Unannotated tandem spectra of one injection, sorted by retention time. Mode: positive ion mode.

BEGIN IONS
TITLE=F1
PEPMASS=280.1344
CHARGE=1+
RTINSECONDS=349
79.0342 3
80.0062 3
138.9746 4
160.0737 11
216.1360 43
265.1103 6
280.1343 100
END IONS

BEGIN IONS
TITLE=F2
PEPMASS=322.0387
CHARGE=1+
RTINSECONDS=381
276.0334 3
294.0441 13
312.0543 100
END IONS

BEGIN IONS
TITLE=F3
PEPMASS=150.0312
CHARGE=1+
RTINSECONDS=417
66.0468 4
67.9354 4
94.0413 6
99.0033 3
105.0334 3
105.9630 10
106.0365 6
116.9662 6
122.0194 9
126.9719 4
139.9822 3
150.0313 100
END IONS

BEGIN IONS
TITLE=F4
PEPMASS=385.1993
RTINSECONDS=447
241.1218 2
243.0649 2
255.0654 4
283.0602 10
283.1693 17
297.0759 4
311.1278 34
321.1118 3
325.1797 10
339.1228 100
367.1176 47
END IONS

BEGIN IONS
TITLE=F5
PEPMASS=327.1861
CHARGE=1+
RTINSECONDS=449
224.1144 2
225.1184 3
241.1201 7
242.1238 16
243.1285 16
255.1333 2
256.1368 4
267.1650 6
283.1694 9
284.1727 18
285.1756 100
295.1597 2
327.1863 35
END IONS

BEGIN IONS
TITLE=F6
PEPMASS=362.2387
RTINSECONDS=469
82.9755 3
159.0442 6
160.0473 7
175.0390 5
189.0545 31
190.0580 41
199.0387 6
200.0423 4
204.0743 5
215.0695 5
216.0738 17
230.0892 8
242.0888 8
260.0995 9
362.2386 100
END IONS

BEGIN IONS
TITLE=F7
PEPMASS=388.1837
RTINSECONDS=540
107.0609 2
147.0440 5
148.0470 3
162.0666 3
163.0715 2
168.0781 4
169.0816 4
178.0969 7
179.0695 13
179.1025 6
180.0734 9
181.0855 20
182.0898 16
194.0945 13
195.0971 15
209.0970 4
209.1171 91
210.1205 100
END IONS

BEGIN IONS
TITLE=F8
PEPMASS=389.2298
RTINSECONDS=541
180.0731 3
182.0880 2
194.0945 2
195.0965 3
209.1171 11
210.1204 12
211.1225 14
329.2095 4
347.1157 2
350.1083 1
353.1425 4
371.1532 4
389.2298 100
END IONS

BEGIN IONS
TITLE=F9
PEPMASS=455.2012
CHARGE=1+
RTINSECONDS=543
89.1140 4
104.9925 24
107.9925 4
351.1920 5
373.1991 22
377.1703 13
393.9608 4
395.1808 100
435.1941 5
455.2040 22
END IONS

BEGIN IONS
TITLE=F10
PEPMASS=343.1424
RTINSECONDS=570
83.0492 19
157.1016 2
177.0550 4
201.0545 2
202.0936 2
211.1115 9
212.1152 12
213.1184 18
225.0905 2
226.0919 4
227.0703 6
227.0973 6
229.0864 17
229.1086 3
230.0892 24
231.0918 40
231.1277 3
238.0973 2
239.1059 22
240.1094 39
241.1129 69
245.0806 20
255.1262 2
267.1388 2
268.1059 2
268.1382 6
269.1439 4
281.1536 16
282.1571 26
283.1599 100
287.0916 7
293.1451 3
311.1544 9
END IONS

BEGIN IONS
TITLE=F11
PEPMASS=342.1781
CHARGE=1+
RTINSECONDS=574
158.1044 2
202.0942 2
211.1116 9
212.1151 25
225.0882 4
226.0941 5
229.0860 17
230.0894 42
230.1223 3
238.0986 3
239.1055 30
240.1101 73
241.1197 2
254.1254 4
267.1341 6
268.1048 2
268.1414 5
281.1536 10
282.1570 100
292.1416 2
310.1520 9
342.1782 49
END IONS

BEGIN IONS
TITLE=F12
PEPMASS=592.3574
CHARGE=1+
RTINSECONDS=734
118.1510 5
163.0203 5
190.0652 4
324.1530 17
364.1480 12
380.1812 7
390.1694 5
408.1740 100
442.8820 5
482.9400 5
592.3549 30
END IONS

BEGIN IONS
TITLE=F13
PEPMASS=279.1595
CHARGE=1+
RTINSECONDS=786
57.0704 22
80.9480 37
149.0235 100
190.0184 5
END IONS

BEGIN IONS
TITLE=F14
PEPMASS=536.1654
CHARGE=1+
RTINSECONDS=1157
53.9706 3
55.0498 4
73.0472 7
91.0575 18
149.0454 18
167.0551 37
223.0633 9
239.0956 8
281.0515 12
283.0302 6
299.0621 100
344.9771 13
359.0263 7
399.4272 5
415.0364 7
END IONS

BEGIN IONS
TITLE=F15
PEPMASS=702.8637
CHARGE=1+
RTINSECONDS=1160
52.9477 5
65.8979 6
90.9767 34
158.9640 36
216.9256 8
226.9518 100
231.8067 6
362.9248 15
414.9149 8
422.3874 7
423.9579 7
479.3812 8
491.3840 7
END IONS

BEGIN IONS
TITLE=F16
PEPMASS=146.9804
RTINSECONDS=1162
64.9276 13
97.0076 5
105.9537 6
122.0192 4
123.9643 60
124.0148 100
142.0254 14
146.9803 3
END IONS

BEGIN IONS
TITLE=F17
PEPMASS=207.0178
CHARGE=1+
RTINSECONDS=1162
84.9597 3
115.9641 100
116.9719 6
133.9745 41
156.9909 6
165.1136 4
165.9911 10
184.0015 13
END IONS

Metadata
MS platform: Q Exactive
Preparation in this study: Natural product library plates analysed by LC-MS/MS, Q Exactive, positive ionisation mode.
Method: Q Exactive, positive mode
Material: natural product library plate
Data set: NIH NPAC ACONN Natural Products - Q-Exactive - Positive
